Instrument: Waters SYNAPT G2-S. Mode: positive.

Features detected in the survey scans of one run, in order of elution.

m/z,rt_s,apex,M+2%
689.168,1321,3.9e2,-
614.150,1321,6.4e2,-
910.214,1321,6.7e2,-
495.042,1321,5.6e2,-
503.030,1321,5.6e2,-
463.087,1323,4.6e2,-
713.035,1328,5.2e2,-
1196.025,1328,4.7e2,-
263.097,1328,4.2e2,-
1173.294,1328,4.0e2,-
1173.281,1329,5.0e2,-
355.057,1330,5.4e2,-
951.248,1330,5.2e2,-
1059.244,1330,3.8e2,-
801.210,1330,7.9e2,-
517.967,1330,7.1e2,-
1099.270,1330,5.8e2,-
550.605,1331,7.5e2,-
1132.262,1331,5.5e2,-
763.182,1331,5.1e2,-
1100.266,1331,4.0e2,-
951.240,1331,8.7e2,-
877.216,1331,5.2e2,-
836.202,1332,8.1e2,-
230.241,1332,5.5e2,-
1025.270,1332,3.7e2,-
1131.274,1333,5.2e2,-
688.158,1333,5.0e2,-
346.167,1334,8.1e2,-
258.271,1334,5.5e2,-
252.030,1334,4.3e2,-
113.004,1334,4.1e2,-
539.146,1334,5.0e2,-
237.053,1334,4.8e2,-
552.034,1334,4.3e2,-
1099.257,1335,5.5e2,-
242.277,1335,5.0e2,-
802.206,1335,4.7e2,-
281.042,1335,4.1e2,-
253.025,1335,3.6e2,-
236.988,1336,3.7e2,-
1056.232,1339,5.7e2,-
415.019,1340,3.7e2,-
1130.246,1340,5.2e2,-
391.038,1341,4.6e2,-
952.239,1341,3.7e2,-
149.023,1341,8.2e2,-
1099.271,1341,6.2e2,-
715.031,1341,3.7e2,-
261.053,1342,8.6e2,-
1194.033,1342,4.3e2,-
463.088,1342,3.9e2,-
733.962,1344,4.3e2,-
119.014,1344,4.1e2,-
1024.268,1344,7.3e2,-
802.202,1344,4.1e2,-
468.961,1345,3.9e2,-
521.961,1346,5.5e2,-
1026.252,1346,4.1e2,-
336.087,1346,5.1e2,-
800.217,1348,6.7e2,-
877.215,1348,4.5e2,-
614.145,1348,3.7e2,-
1172.297,1349,6.5e2,-
1026.256,1349,5.7e2,-
1196.028,1349,4.1e2,-
910.213,1349,8.7e2,-
554.037,1349,4.1e2,-
1198.021,1349,3.8e2,-
539.146,1350,4.7e2,-
215.251,1350,4.2e2,-
160.049,1350,6.1e2,-
710.173,1350,4.1e2,-
751.193,1351,3.8e2,-
763.180,1351,3.7e2,-
191.069,1351,6.2e2,-
1025.254,1352,8.6e2,-
448.034,1352,8.0e2,-
1058.245,1352,7.9e2,19
253.024,1352,4.6e2,-
519.116,1352,3.6e2,-
605.036,1356,5.3e2,-
442.039,1356,4.4e2,-
1172.298,1356,4.9e2,-
521.964,1359,4.7e2,-
1025.270,1359,4.3e2,-
550.609,1359,4.1e2,-
539.140,1360,5.5e2,-
1170.293,1360,8.7e2,-
1059.244,1360,3.9e2,-
1057.234,1360,5.9e2,-
1131.272,1360,4.7e2,-
877.223,1361,8.1e2,-
281.042,1361,5.6e2,-
802.209,1361,5.4e2,-
252.029,1361,5.2e2,-
237.051,1361,4.5e2,-
762.190,1361,6.4e2,-
464.966,1361,4.1e2,-
984.228,1362,6.6e2,-
